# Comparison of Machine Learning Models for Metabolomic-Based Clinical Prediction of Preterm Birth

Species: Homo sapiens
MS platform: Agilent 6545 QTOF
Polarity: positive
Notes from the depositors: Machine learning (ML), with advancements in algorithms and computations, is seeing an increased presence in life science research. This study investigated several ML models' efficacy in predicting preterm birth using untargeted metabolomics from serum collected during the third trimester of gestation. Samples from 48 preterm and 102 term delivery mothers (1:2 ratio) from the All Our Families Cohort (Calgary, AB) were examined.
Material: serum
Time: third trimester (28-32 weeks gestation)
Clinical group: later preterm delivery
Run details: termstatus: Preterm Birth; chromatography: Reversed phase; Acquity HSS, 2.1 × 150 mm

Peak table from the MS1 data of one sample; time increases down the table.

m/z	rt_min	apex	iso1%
204.159	0.99	5.6e2	-
205.068	0.99	5.5e2	-
230.064	0.99	5.2e2	-
148.060	0.99	4.2e2	-
204.123	0.99	3.6e2	-
232.117	0.99	3.6e2	-
208.095	0.99	2.9e2	-
289.106	0.99	2.7e2	-
262.129	1.00	1.3e3	-
208.070	1.00	8.5e2	-
188.128	1.00	8.2e2	-
241.154	1.00	4.4e2	-
217.126	1.00	4.1e2	-
162.050	1.00	3.7e2	-
247.032	1.00	3.5e2	-
291.068	1.00	2.8e2	-
219.084	1.00	7.5e2	-
90.055	1.00	6.5e2	-
216.098	1.00	5.9e2	-
157.097	1.00	5.5e2	-
216.159	1.00	5.4e2	-
337.146	1.00	5.3e2	-
240.084	1.00	5.0e2	-
187.109	1.00	4.6e2	-
328.222	1.00	3.2e2	-
194.556	1.01	8.0e2	-
128.071	1.01	7.5e2	-
213.123	1.01	3.9e2	-
234.097	1.01	3.9e2	-
177.087	1.01	3.1e2	-
70.065	1.02	9.3e2	-
186.149	1.02	7.3e2	-
161.100	1.02	6.0e2	-
102.055	1.02	4.1e2	-
217.123	1.02	3.9e2	-
215.176	1.02	3.5e2	-
123.092	1.02	5.8e2	-
93.055	1.02	5.5e2	-
252.107	1.02	3.9e2	-
133.080	1.03	8.8e2	-
126.055	1.03	8.4e2	-
247.078	1.03	6.6e2	-
192.086	1.03	6.5e2	-
104.071	1.03	6.1e2	-
139.050	1.03	5.5e2	-
172.097	1.03	4.7e2	-
156.036	1.03	1.4e3	-
281.142	1.03	3.3e2	-
124.543	1.03	3.1e2	-
248.080	1.03	2.9e2	-
127.072	1.04	3.6e2	-
120.091	1.04	3.4e2	-
284.170	1.04	1.5e3	-
131.089	1.04	1.0e3	-
190.107	1.04	6.2e2	-
134.027	1.04	5.2e2	-
194.117	1.05	4.2e2	-
176.092	1.05	4.2e2	-
188.092	1.05	5.4e2	-
162.076	1.05	3.1e2	-
173.042	1.06	4.6e2	-
347.040	1.06	2.7e2	-
133.032	1.07	9.2e2	-
202.108	1.07	1.0e3	-
184.058	1.07	3.3e2	-
191.053	1.08	1.5e3	-
140.032	1.08	1.2e3	-
172.041	1.08	4.1e2	-
220.118	1.08	7.1e2	-
90.091	1.08	4.9e2	-
260.029	1.08	4.9e2	-
219.103	1.08	3.2e2	-
146.081	1.08	3.2e2	-
159.028	1.09	3.9e2	-
184.118	1.09	3.1e2	-
182.951	1.11	1.2e3	-
137.046	1.11	5.9e2	-
172.956	1.11	8.7e2	-
166.978	1.11	5.0e2	-
100.076	1.11	4.7e2	-
223.048	1.12	1.3e3	-
174.112	1.12	6.3e2	-
184.949	1.12	5.7e2	-
224.936	1.12	5.3e2	-
120.014	1.13	8.4e2	-
143.031	1.13	6.8e2	-
202.060	1.13	6.5e2	-
108.913	1.13	3.6e2	-
149.080	1.13	2.8e2	-
98.984	1.13	8.9e2	-
133.927	1.13	6.5e2	-
85.498	1.14	1.2e3	-
286.044	1.14	9.3e2	-
104.541	1.14	3.4e2	-
188.000	1.14	1.5e3	-
81.010	1.14	1.2e3	-
146.973	1.14	4.7e2	-
175.048	1.14	4.4e2	-
128.963	1.14	3.7e2	-
88.018	1.14	3.5e2	-
